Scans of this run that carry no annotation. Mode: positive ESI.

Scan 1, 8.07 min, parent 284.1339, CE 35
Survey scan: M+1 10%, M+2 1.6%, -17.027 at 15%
Short:
134.1061; 248.2432; 249.0497; 265.2271; 267.9385
Medium:
87.1103
Tall:
104.9957

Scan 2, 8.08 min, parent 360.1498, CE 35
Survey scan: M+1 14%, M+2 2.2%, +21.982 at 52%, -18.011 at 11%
Short:
127.1134; 144.9485; 163.0529; 180.0290; 198.1045; 227.2124; 228.1589; 231.2631; 258.9989; 270.3156; 271.0830; 275.9541; 276.8180; 305.8541; 314.2166; 316.2289; 321.9567; 341.6670; 350.8253
Medium:
288.8569; 306.7539; 324.1048
Tall:
324.9772; 342.7101

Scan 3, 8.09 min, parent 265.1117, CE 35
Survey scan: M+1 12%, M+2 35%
Short:
81.0971; 117.1240; 150.0490; 155.9878; 207.0569; 219.0304; 224.2655; 234.1198; 235.0904; 247.0390; 248.1366
Tall:
122.1099; 144.0343; 149.0753

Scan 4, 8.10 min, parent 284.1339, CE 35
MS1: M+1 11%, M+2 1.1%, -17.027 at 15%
Short:
134.1679; 248.8605
Medium:
87.0784; 265.1354
Tall:
105.0332

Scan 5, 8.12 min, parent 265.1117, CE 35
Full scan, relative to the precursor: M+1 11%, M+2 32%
Short:
80.9563; 150.1390; 156.0844; 207.1408; 219.1276; 224.0564; 234.1338; 247.0212; 248.1700
Tall:
122.1137; 144.0837; 149.0743

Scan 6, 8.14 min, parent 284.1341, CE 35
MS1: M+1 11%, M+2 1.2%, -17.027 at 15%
Short:
134.1393; 196.2057; 248.8560; 265.1231; 265.8419
Medium:
87.0345
Tall:
105.0157

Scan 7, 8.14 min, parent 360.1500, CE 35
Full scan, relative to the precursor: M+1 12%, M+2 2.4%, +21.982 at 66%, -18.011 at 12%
Short:
114.1314; 127.1711; 145.0310; 163.0792; 180.0200; 198.1193; 227.0779; 258.9699; 270.1522; 271.0098; 289.0348; 295.2744; 305.7520; 314.1525; 315.3174; 316.2383; 341.0716; 341.8582
Medium:
306.7858; 324.0251
Tall:
324.8971; 342.7382

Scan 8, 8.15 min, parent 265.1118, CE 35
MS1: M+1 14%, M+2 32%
Short:
81.1067; 150.1322; 156.0490; 207.0845; 219.0974; 224.1785; 234.1338; 247.1326; 248.1014
Tall:
122.0406; 144.0218; 149.1297

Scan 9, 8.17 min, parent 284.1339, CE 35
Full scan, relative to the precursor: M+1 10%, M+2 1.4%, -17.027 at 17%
Short:
211.1651; 239.2733; 249.0268
Medium:
86.9928
Tall:
105.0212

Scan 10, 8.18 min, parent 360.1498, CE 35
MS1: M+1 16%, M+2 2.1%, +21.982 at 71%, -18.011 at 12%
Short:
127.1389; 144.9793; 163.0298; 168.0770; 180.0659; 198.0370; 227.0454; 244.0149; 258.9126; 271.1330; 288.2140; 306.0893; 314.1919; 316.1021; 322.0825; 323.0418
Medium:
289.0467; 306.9187; 324.2510
Tall:
324.9465; 342.7586

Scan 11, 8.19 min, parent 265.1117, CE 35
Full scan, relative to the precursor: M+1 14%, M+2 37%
Short:
81.0920; 117.0635; 150.1419; 156.0014; 207.0443; 219.0034; 224.1452; 234.1768; 237.0410; 247.0885; 248.2240
Tall:
122.0502; 144.0359; 149.0748

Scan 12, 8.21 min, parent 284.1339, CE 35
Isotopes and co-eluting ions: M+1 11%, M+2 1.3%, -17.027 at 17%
Short:
134.0616; 248.2984; 249.0607; 264.0471; 265.2014; 265.8038
Medium:
87.0384
Tall:
104.9842

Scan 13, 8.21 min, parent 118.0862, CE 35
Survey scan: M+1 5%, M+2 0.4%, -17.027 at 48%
Tall:
72.0163

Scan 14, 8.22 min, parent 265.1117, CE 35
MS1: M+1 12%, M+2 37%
Short:
81.0641; 136.1701; 156.0736; 207.1230; 219.0727; 224.2140; 234.1711; 235.2093; 247.1026; 248.1157
Tall:
122.0535; 144.0358; 149.0828

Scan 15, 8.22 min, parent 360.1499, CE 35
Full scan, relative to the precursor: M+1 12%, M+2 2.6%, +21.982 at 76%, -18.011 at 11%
Short:
127.0903; 145.0713; 163.1329; 180.1944; 180.9929; 196.1957; 198.2234; 227.1013; 228.0665; 258.8610; 270.3282; 271.0663; 276.0499; 276.8280; 289.1998; 306.1987; 314.2307; 316.2479; 322.2556; 323.0628; 340.1395; 341.2112
Medium:
307.0234; 324.1023; 342.2426
Tall:
324.9074; 342.8952

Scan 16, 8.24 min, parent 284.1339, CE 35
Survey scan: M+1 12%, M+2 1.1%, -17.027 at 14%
Short:
134.1532; 249.0545
Medium:
87.0470; 265.3145
Tall:
104.9789

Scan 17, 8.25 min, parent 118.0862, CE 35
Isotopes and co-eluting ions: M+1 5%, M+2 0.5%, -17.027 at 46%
Tall:
71.9830

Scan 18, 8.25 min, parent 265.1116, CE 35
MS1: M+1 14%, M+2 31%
Short:
150.0658; 156.1213; 207.2006; 219.1389; 224.2071; 234.1613; 247.1600; 248.2038
Tall:
122.0902; 144.0560; 149.0956

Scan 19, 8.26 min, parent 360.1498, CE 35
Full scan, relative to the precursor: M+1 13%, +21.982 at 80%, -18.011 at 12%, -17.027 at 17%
Short:
114.1407; 127.1445; 145.1402; 162.9462; 180.0777; 198.2107; 227.1619; 228.1826; 244.2422; 258.2845; 259.0614; 271.1426; 276.1409; 276.8524; 293.1066; 298.1216; 306.2103; 313.8611; 315.3491; 316.1314; 322.2861; 350.8392
Medium:
289.0629; 307.0247; 324.3255; 342.0673
Tall:
325.0250; 342.8544

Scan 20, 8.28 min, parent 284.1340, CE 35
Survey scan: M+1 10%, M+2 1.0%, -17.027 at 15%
Short:
106.0913; 134.0827; 196.2418; 239.2547; 249.0866; 265.2809; 268.1191
Medium:
86.9859
Tall:
105.1005

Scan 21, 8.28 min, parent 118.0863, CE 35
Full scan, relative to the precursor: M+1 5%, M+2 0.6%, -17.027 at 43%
Tall:
72.0267

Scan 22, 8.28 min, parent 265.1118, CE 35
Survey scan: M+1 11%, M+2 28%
Short:
81.0067; 150.0654; 156.1328; 207.0163; 219.0856; 224.1928; 234.1298; 235.1895; 247.0723; 248.0877
Tall:
122.0988; 144.0296; 149.0834

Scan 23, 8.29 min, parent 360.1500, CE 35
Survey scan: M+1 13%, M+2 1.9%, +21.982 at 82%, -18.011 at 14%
Short:
145.0085; 162.7993; 180.1902; 181.0348; 198.1414; 227.0839; 228.1073; 243.0598; 244.0867; 258.8303; 270.2719; 271.1033; 276.8525; 306.3511; 314.0450; 316.0430; 322.1174
Medium:
288.9816; 307.0048; 323.8526; 341.9402
Tall:
324.8939; 342.8529

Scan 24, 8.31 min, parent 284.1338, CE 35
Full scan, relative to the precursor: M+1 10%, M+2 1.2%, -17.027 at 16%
Short:
135.1802; 151.9952; 230.8957; 249.1169; 264.7904
Medium:
266.0121
Tall:
104.9724; 266.8168

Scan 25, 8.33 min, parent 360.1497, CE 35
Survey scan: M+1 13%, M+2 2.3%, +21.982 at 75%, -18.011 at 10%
Short:
127.1642; 145.0989; 163.0320; 180.0432; 181.1038; 198.1134; 227.2198; 228.2324; 231.1642; 258.8972; 271.2354; 275.9293; 276.8530; 288.3331; 307.0856; 313.9987; 314.8656; 316.1425
Medium:
289.0598; 323.8613; 342.1289
Tall:
324.9316; 342.9010

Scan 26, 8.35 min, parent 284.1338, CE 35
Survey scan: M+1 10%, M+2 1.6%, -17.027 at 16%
Short:
152.1120; 231.1586; 248.8237; 265.3297
Medium:
86.9946
Tall:
105.0724

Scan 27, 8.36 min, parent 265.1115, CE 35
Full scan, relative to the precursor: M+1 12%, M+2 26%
Short:
81.0164; 150.0252; 156.0110; 207.1638; 218.9738; 224.2071; 234.1797; 247.0850; 248.1917
Tall:
122.0458; 144.0359; 149.0767

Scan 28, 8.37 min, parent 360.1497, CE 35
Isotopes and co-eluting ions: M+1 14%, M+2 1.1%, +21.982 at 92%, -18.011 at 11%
Short:
127.0224; 145.0494; 162.9948; 180.0836; 197.9790; 227.1870; 228.1072; 244.0954; 258.9121; 271.1485; 276.0542; 276.7074; 288.2808; 295.1986; 300.1856; 306.0199; 314.2703; 315.0268; 316.0097
Medium:
289.0268; 306.8063; 323.9427; 342.3039
Tall:
324.8654; 342.9962

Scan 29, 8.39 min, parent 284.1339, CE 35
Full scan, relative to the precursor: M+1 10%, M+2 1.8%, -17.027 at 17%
Short:
152.0305; 230.9785; 247.9894; 249.0132; 265.1729; 265.8302
Medium:
86.9648
Tall:
104.9787

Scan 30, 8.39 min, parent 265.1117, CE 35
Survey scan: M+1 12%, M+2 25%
Short:
81.1020; 150.1323; 156.0889; 207.1421; 218.9589; 224.2529; 234.1705; 247.1170; 248.1391
Tall:
122.0393; 144.0580; 149.1019

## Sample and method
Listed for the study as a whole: Physcomitrium patens, blank sample
Mass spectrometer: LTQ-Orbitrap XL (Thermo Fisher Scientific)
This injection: organism: Physcomitrium patens; treatment: 34S treatment; tissue: gametophore; strain: Gransden
Title: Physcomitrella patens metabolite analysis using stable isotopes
